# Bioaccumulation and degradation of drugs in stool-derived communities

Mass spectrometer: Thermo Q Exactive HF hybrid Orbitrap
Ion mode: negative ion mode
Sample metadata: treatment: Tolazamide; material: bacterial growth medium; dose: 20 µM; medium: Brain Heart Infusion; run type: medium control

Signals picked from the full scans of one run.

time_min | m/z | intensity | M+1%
1.62 | 364.146 | 1.8e5 | -
1.62 | 73.029 | 1.7e5 | -
1.62 | 347.146 | 1.7e5 | -
1.62 | 419.150 | 1.4e5 | -
1.62 | 403.172 | 1.3e5 | -
1.62 | 82.953 | 3.8e5 | -
1.62 | 222.063 | 3.5e5 | -
1.62 | 440.166 | 3.3e5 | -
1.62 | 263.104 | 1.7e5 | -
1.62 | 133.611 | 1.4e5 | -
1.62 | 379.118 | 1.3e5 | -
1.63 | 116.034 | 1.3e6 | -
1.63 | 325.081 | 3.2e5 | -
1.63 | 313.131 | 2.5e5 | -
1.63 | 461.087 | 1.8e5 | -
1.63 | 437.240 | 1.7e5 | -
1.63 | 217.054 | 1.6e5 | -
1.63 | 208.028 | 1.6e5 | -
1.63 | 402.188 | 1.5e5 | -
1.63 | 175.002 | 1.3e5 | -
1.63 | 387.119 | 1.3e5 | -
1.64 | 277.096 | 1.1e6 | 17
1.64 | 60.279 | 6.4e5 | -
1.64 | 242.117 | 6.2e5 | -
1.64 | 180.052 | 5.2e5 | -
1.64 | 170.023 | 3.8e5 | -
1.64 | 505.229 | 3.7e5 | -
1.64 | 107.035 | 2.8e5 | -
1.64 | 614.287 | 2.1e5 | -
1.64 | 159.007 | 2.0e5 | -
1.64 | 336.042 | 1.8e5 | -
1.64 | 120.811 | 1.6e5 | -
1.65 | 197.129 | 1.5e6 | 10
1.65 | 60.280 | 7.2e5 | -
1.65 | 469.230 | 6.4e5 | -
1.65 | 376.174 | 4.8e5 | -
1.65 | 285.055 | 4.5e5 | -
1.65 | 387.050 | 4.5e5 | -
1.65 | 140.035 | 3.9e5 | -
1.65 | 127.000 | 2.8e5 | -
1.65 | 527.182 | 1.9e5 | -
1.65 | 359.136 | 1.7e5 | -
1.65 | 120.814 | 1.4e5 | -
1.65 | 207.008 | 1.3e5 | -
1.65 | 160.061 | 8.2e5 | -
1.65 | 309.107 | 4.1e5 | -
1.65 | 112.962 | 3.6e5 | -
1.65 | 374.172 | 3.0e5 | -
1.65 | 237.007 | 2.4e5 | -
1.65 | 175.061 | 2.3e5 | -
1.65 | 395.077 | 2.1e5 | -
1.65 | 224.006 | 1.8e5 | -
1.65 | 239.015 | 1.4e5 | -
1.65 | 60.531 | 1.4e5 | -
1.66 | 68.995 | 1.3e6 | -
1.66 | 220.098 | 4.6e5 | -
1.66 | 113.988 | 3.7e5 | -
1.66 | 288.109 | 2.3e5 | -
1.66 | 358.162 | 2.0e5 | -
1.66 | 616.299 | 2.0e5 | -
1.66 | 172.020 | 1.4e5 | -
1.66 | 536.310 | 1.3e5 | -
1.67 | 208.061 | 4.7e5 | -
1.67 | 167.056 | 3.4e5 | -
1.67 | 299.034 | 3.1e5 | -
1.67 | 339.096 | 1.7e5 | -
1.67 | 285.018 | 1.4e5 | -
1.67 | 317.088 | 1.4e5 | -
1.67 | 236.999 | 1.3e5 | -
1.67 | 243.098 | 1.3e5 | -
1.67 | 421.093 | 2.4e5 | -
1.67 | 416.131 | 2.1e5 | -
1.67 | 121.297 | 2.0e5 | -
1.67 | 460.121 | 1.5e5 | -
1.67 | 253.980 | 1.3e5 | -
1.67 | 72.992 | 1.3e5 | -
1.68 | 471.173 | 2.8e5 | -
1.68 | 529.125 | 2.2e5 | -
1.68 | 141.018 | 1.8e5 | -
1.68 | 472.103 | 1.6e5 | -
1.69 | 342.987 | 1.2e6 | 12
1.69 | 110.024 | 9.4e5 | -
1.69 | 495.118 | 8.7e5 | -
1.69 | 405.115 | 4.3e5 | -
1.69 | 518.225 | 3.7e5 | -
1.69 | 311.050 | 3.6e5 | -
1.69 | 404.131 | 3.3e5 | -
1.69 | 329.021 | 3.1e5 | -
1.69 | 459.174 | 3.0e5 | -
1.69 | 413.183 | 2.5e5 | -
1.69 | 494.122 | 2.4e5 | -
1.69 | 234.956 | 2.3e5 | -
1.69 | 453.082 | 1.9e5 | -
1.69 | 487.114 | 1.7e5 | -
1.69 | 360.998 | 1.6e5 | -
1.69 | 235.003 | 1.5e5 | -
1.69 | 328.151 | 1.5e5 | -
1.70 | 60.766 | 9.1e5 | -
1.70 | 333.094 | 8.6e5 | -
1.70 | 200.056 | 8.5e5 | -
1.70 | 60.765 | 6.4e5 | -
1.70 | 339.065 | 5.7e5 | -
1.70 | 72.268 | 5.5e5 | -
1.70 | 379.082 | 5.3e5 | -
1.70 | 244.059 | 5.2e5 | -
1.70 | 72.266 | 5.0e5 | -
1.70 | 332.082 | 4.3e5 | -
1.70 | 341.042 | 3.9e5 | -
1.70 | 388.993 | 3.5e5 | -
1.70 | 570.242 | 3.2e5 | -
1.70 | 152.035 | 3.1e5 | -
1.70 | 381.061 | 3.0e5 | -
1.70 | 389.062 | 2.9e5 | -
1.70 | 373.089 | 2.6e5 | -
1.70 | 361.089 | 2.5e5 | -
1.70 | 344.074 | 2.5e5 | -
1.70 | 146.045 | 2.3e5 | -
1.70 | 391.136 | 2.0e5 | -
1.70 | 468.075 | 1.9e5 | -
1.70 | 383.990 | 1.9e5 | -
1.70 | 421.068 | 1.8e5 | -
1.70 | 205.091 | 1.7e5 | -
1.70 | 66.143 | 1.7e5 | -
1.70 | 89.265 | 1.6e5 | -
1.70 | 267.010 | 1.5e5 | -
1.70 | 242.000 | 1.5e5 | -
1.70 | 542.227 | 1.4e5 | -
1.70 | 99.007 | 1.3e5 | -
1.70 | 347.073 | 1.1e6 | -
1.70 | 379.101 | 9.7e5 | -
1.70 | 327.024 | 8.1e5 | -
1.70 | 452.131 | 5.3e5 | -
1.70 | 136.028 | 4.4e5 | -
1.70 | 385.089 | 3.6e5 | -
1.70 | 103.003 | 3.2e5 | -
1.70 | 371.071 | 3.0e5 | -
1.70 | 504.184 | 2.6e5 | -
1.70 | 487.133 | 2.2e5 | -
1.70 | 184.958 | 1.6e5 | -
1.71 | 544.169 | 1.4e6 | 37
1.71 | 448.158 | 8.8e5 | 20
1.71 | 61.987 | 7.6e5 | -
1.71 | 322.105 | 7.2e5 | -
1.71 | 518.145 | 6.4e5 | -
1.71 | 92.024 | 4.0e5 | -
1.71 | 282.040 | 2.9e5 | -
1.71 | 192.023 | 1.8e5 | -
1.71 | 153.030 | 1.4e5 | -
1.72 | 451.067 | 4.9e5 | -
1.72 | 534.294 | 2.0e5 | -
1.72 | 181.036 | 1.9e5 | -
1.72 | 572.258 | 1.7e5 | -
1.72 | 617.229 | 1.7e5 | -
1.72 | 517.215 | 1.6e5 | -
1.72 | 407.017 | 1.5e5 | -
1.72 | 182.045 | 1.5e5 | -
1.72 | 132.029 | 1.5e5 | -
1.72 | 270.146 | 1.4e5 | -
1.72 | 263.071 | 6.6e5 | -
1.72 | 260.114 | 6.3e5 | -
1.72 | 386.132 | 6.1e5 | -
1.72 | 435.119 | 5.5e5 | -
1.72 | 370.100 | 3.4e5 | -
1.72 | 503.200 | 2.8e5 | -
1.72 | 402.128 | 2.5e5 | -
1.72 | 347.111 | 2.5e5 | -
1.72 | 349.127 | 2.5e5 | -
1.72 | 493.125 | 2.3e5 | -
1.72 | 317.007 | 1.7e5 | -
1.72 | 173.926 | 1.5e5 | -
1.72 | 445.160 | 1.3e5 | -
1.73 | 244.082 | 7.6e5 | -
1.73 | 383.132 | 5.6e5 | -
1.73 | 262.039 | 4.5e5 | -
1.73 | 245.114 | 4.1e5 | -
1.73 | 471.184 | 4.0e5 | -
1.73 | 408.116 | 4.0e5 | -
1.73 | 141.018 | 3.2e5 | -
1.73 | 273.146 | 3.1e5 | -
1.73 | 488.179 | 3.1e5 | -
1.73 | 412.020 | 2.9e5 | -
1.73 | 335.111 | 2.4e5 | -
1.73 | 204.981 | 2.2e5 | -
1.73 | 235.082 | 2.0e5 | -
1.73 | 187.018 | 1.9e5 | -
1.73 | 100.003 | 1.8e5 | -
1.73 | 475.158 | 1.8e5 | -
1.73 | 412.229 | 1.3e5 | -
1.74 | 188.002 | 1.2e6 | -
1.74 | 169.098 | 7.7e5 | -
1.74 | 567.196 | 7.6e5 | 24
1.74 | 476.179 | 5.9e5 | -
1.74 | 139.050 | 4.8e5 | -
1.74 | 305.042 | 3.0e5 | -
1.74 | 490.195 | 2.5e5 | -
1.74 | 201.033 | 2.2e5 | -
1.74 | 127.050 | 2.1e5 | -
1.74 | 128.959 | 2.1e5 | -
1.74 | 220.065 | 2.0e5 | -
1.74 | 299.125 | 1.9e5 | -
1.74 | 281.026 | 1.8e5 | -
1.74 | 296.125 | 1.5e5 | -
1.74 | 78.275 | 1.5e5 | -
1.74 | 190.017 | 1.4e5 | -
1.75 | 304.063 | 1.4e6 | -
1.75 | 249.055 | 1.3e6 | -
1.75 | 281.088 | 1.3e6 | 14
1.75 | 78.025 | 9.8e5 | -
1.75 | 155.082 | 8.6e5 | -
1.75 | 512.157 | 7.6e5 | 32
1.75 | 329.135 | 7.0e5 | -
1.75 | 201.088 | 6.8e5 | -
1.75 | 399.152 | 5.9e5 | -
1.75 | 298.997 | 5.6e5 | -
1.75 | 364.067 | 4.4e5 | -
1.75 | 354.106 | 4.3e5 | -
1.75 | 317.978 | 4.2e5 | -
1.75 | 267.060 | 3.3e5 | -
1.75 | 433.134 | 3.2e5 | -
1.75 | 113.008 | 2.9e5 | -
1.75 | 263.104 | 2.9e5 | -
1.75 | 358.198 | 2.8e5 | -
1.75 | 421.134 | 2.6e5 | -
1.75 | 453.072 | 2.3e5 | -
1.75 | 107.035 | 2.2e5 | -
1.75 | 228.033 | 2.1e5 | -
1.75 | 252.088 | 2.1e5 | -
1.75 | 292.083 | 2.1e5 | -
1.75 | 413.168 | 2.1e5 | -
1.75 | 441.199 | 2.0e5 | -
1.75 | 314.136 | 1.8e5 | -
1.75 | 133.079 | 1.8e5 | -
1.75 | 279.060 | 1.6e5 | -
1.75 | 310.997 | 1.5e5 | -
1.75 | 212.069 | 1.4e5 | -
1.75 | 131.045 | 1.3e5 | -
1.75 | 217.013 | 1.3e5 | -
1.75 | 541.172 | 1.2e6 | 27
1.75 | 68.995 | 1.1e6 | -
1.75 | 78.023 | 9.6e5 | -
1.75 | 148.043 | 9.0e5 | -
1.75 | 191.049 | 8.5e5 | -
1.75 | 366.014 | 7.3e5 | 26
1.75 | 458.146 | 6.4e5 | -
1.75 | 167.082 | 5.0e5 | -
1.75 | 136.991 | 4.8e5 | -
1.75 | 200.069 | 3.4e5 | -
1.75 | 411.153 | 3.1e5 | -
1.75 | 273.109 | 2.6e5 | -
1.75 | 349.075 | 2.2e5 | -
1.75 | 247.039 | 2.0e5 | -
1.75 | 116.542 | 2.0e5 | -
1.75 | 78.274 | 1.8e5 | -
1.75 | 465.072 | 1.7e5 | -
1.75 | 313.203 | 1.7e5 | -
1.75 | 186.077 | 1.5e5 | -
1.75 | 385.173 | 1.5e5 | -
1.75 | 293.114 | 1.4e5 | -
1.75 | 310.551 | 1.3e5 | -
1.76 | 425.241 | 9.8e5 | -
1.76 | 540.176 | 3.5e5 | -
1.76 | 474.094 | 3.3e5 | -
1.76 | 595.285 | 1.5e5 | -
1.76 | 341.085 | 1.5e5 | -
1.76 | 131.090 | 1.4e5 | -
1.76 | 313.651 | 1.3e5 | -
1.77 | 321.109 | 8.0e5 | -
1.77 | 291.099 | 7.7e5 | -
1.77 | 411.225 | 4.5e5 | -
1.77 | 526.227 | 3.1e5 | -
1.77 | 305.067 | 2.0e5 | -
1.77 | 350.051 | 1.5e5 | -
1.77 | 192.033 | 1.4e5 | -
1.77 | 211.028 | 2.3e5 | -
1.77 | 202.018 | 1.9e5 | -
1.77 | 190.072 | 1.7e5 | -
1.78 | 358.145 | 3.9e5 | -
1.78 | 290.034 | 1.7e5 | -
1.78 | 425.143 | 1.5e5 | -
1.78 | 174.023 | 1.3e5 | -
1.79 | 362.092 | 3.7e5 | -
1.79 | 336.121 | 2.5e5 | -
1.79 | 428.143 | 1.5e5 | -
1.79 | 377.120 | 1.0e6 | 15
1.79 | 328.188 | 8.9e5 | 16
1.79 | 290.115 | 5.9e5 | -
1.79 | 348.178 | 5.6e5 | -
1.79 | 356.121 | 5.2e5 | 11
1.79 | 360.178 | 3.0e5 | -
1.79 | 453.211 | 1.6e5 | -
1.80 | 75.008 | 1.2e6 | -
1.80 | 87.008 | 6.0e5 | -
1.80 | 162.042 | 4.3e5 | -
1.80 | 102.948 | 2.4e5 | -
1.80 | 362.193 | 2.3e5 | -
1.80 | 338.110 | 1.8e5 | -
1.80 | 141.019 | 1.7e5 | -
1.80 | 333.094 | 1.3e5 | -
1.81 | 146.938 | 1.1e6 | -
1.81 | 250.057 | 3.0e5 | -
1.81 | 204.051 | 2.1e5 | -
1.81 | 404.183 | 1.3e5 | -
1.82 | 186.113 | 9.8e5 | 11
1.82 | 165.078 | 6.5e5 | 7
1.82 | 309.101 | 2.4e5 | -
1.82 | 350.143 | 1.8e5 | -
1.82 | 114.019 | 1.7e5 | -
1.82 | 211.083 | 1.4e5 | -
1.82 | 294.028 | 2.6e5 | -
1.82 | 282.156 | 1.7e5 | -
1.82 | 280.068 | 1.5e5 | -
1.83 | 224.114 | 4.1e5 | -
1.83 | 212.104 | 1.7e5 | -
1.83 | 262.091 | 1.6e5 | -
1.83 | 233.078 | 1.3e5 | -
1.84 | 143.045 | 1.1e6 | 5
1.84 | 245.078 | 5.2e5 | 11
1.84 | 241.083 | 5.1e5 | -
1.84 | 319.078 | 4.5e5 | 17
1.84 | 184.061 | 7.7e5 | 9
1.84 | 169.061 | 1.8e5 | -
1.85 | 99.044 | 5.0e5 | -
1.85 | 313.114 | 3.5e5 | -
1.85 | 426.244 | 2.2e5 | -
1.85 | 298.055 | 1.8e5 | -
1.86 | 261.088 | 2.6e5 | -
1.86 | 174.933 | 2.2e5 | -
1.86 | 197.056 | 1.8e5 | -
1.87 | 745.358 | 7.1e5 | 47
1.87 | 275.039 | 3.9e5 | -
1.87 | 215.049 | 3.6e5 | -
1.87 | 154.062 | 1.5e5 | -
1.87 | 191.997 | 1.4e5 | -
1.87 | 187.042 | 1.4e5 | -
1.87 | 600.250 | 1.4e6 | 34
1.87 | 101.024 | 8.3e5 | -
1.87 | 255.072 | 4.9e5 | 10
1.87 | 209.104 | 2.2e5 | -
1.87 | 485.262 | 1.6e5 | -
1.87 | 216.087 | 1.6e5 | -
1.87 | 508.278 | 1.3e5 | -
1.88 | 200.056 | 2.9e5 | -
1.88 | 101.004 | 1.6e5 | -
1.88 | 263.058 | 1.4e5 | -
1.89 | 229.119 | 4.8e5 | 12
1.89 | 455.168 | 1.6e5 | -
1.89 | 376.224 | 1.3e5 | -
1.89 | 191.002 | 1.0e6 | -
1.89 | 164.057 | 6.7e5 | -
1.89 | 426.150 | 5.1e5 | -
1.89 | 348.133 | 4.3e5 | -
1.89 | 375.152 | 3.5e5 | -
1.89 | 338.100 | 1.9e5 | -
1.89 | 311.081 | 1.3e5 | -
1.90 | 338.172 | 1.5e6 | 17
1.90 | 356.256 | 1.2e6 | 18
1.90 | 124.062 | 9.0e5 | -
1.90 | 231.044 | 8.1e5 | -
1.90 | 389.157 | 6.7e5 | 15
1.90 | 588.269 | 5.9e5 | 34
1.90 | 389.097 | 5.3e5 | 22
1.90 | 551.216 | 4.4e5 | 24
1.90 | 209.049 | 4.4e5 | -
1.90 | 519.210 | 3.3e5 | 23
1.90 | 514.198 | 1.8e5 | -
1.90 | 350.130 | 1.8e5 | -
1.90 | 326.092 | 1.5e5 | -
1.90 | 566.226 | 1.5e5 | -
1.90 | 419.113 | 1.4e5 | -
1.91 | 336.120 | 1.1e6 | 15
1.91 | 518.226 | 4.6e5 | -
1.91 | 370.199 | 1.4e5 | -
1.92 | 271.145 | 5.8e5 | -
1.92 | 584.367 | 2.2e5 | -
1.92 | 265.065 | 1.8e5 | -
1.92 | 602.254 | 1.4e5 | -
1.92 | 427.137 | 6.9e5 | 22
1.92 | 441.199 | 3.8e5 | 23
1.92 | 327.029 | 3.0e5 | -
1.92 | 285.084 | 2.6e5 | -
1.92 | 590.226 | 1.6e5 | -
1.92 | 209.012 | 1.4e5 | -
1.92 | 363.029 | 1.3e5 | -
1.93 | 265.019 | 1.2e6 | -
1.93 | 116.071 | 8.6e5 | 7
1.93 | 152.023 | 7.1e5 | -
1.93 | 353.068 | 4.8e5 | -
1.93 | 303.060 | 4.2e5 | -
1.93 | 325.081 | 3.1e5 | -
1.93 | 296.956 | 2.7e5 | -
1.93 | 477.197 | 2.6e5 | -
1.93 | 108.019 | 2.3e5 | -
1.93 | 505.267 | 2.2e5 | -
1.93 | 566.284 | 2.2e5 | -
1.93 | 228.069 | 2.0e5 | -
1.93 | 214.021 | 1.9e5 | -
1.93 | 226.144 | 1.7e5 | -
1.93 | 401.119 | 1.5e5 | -
1.93 | 232.119 | 1.5e5 | -
1.93 | 351.094 | 1.4e5 | -
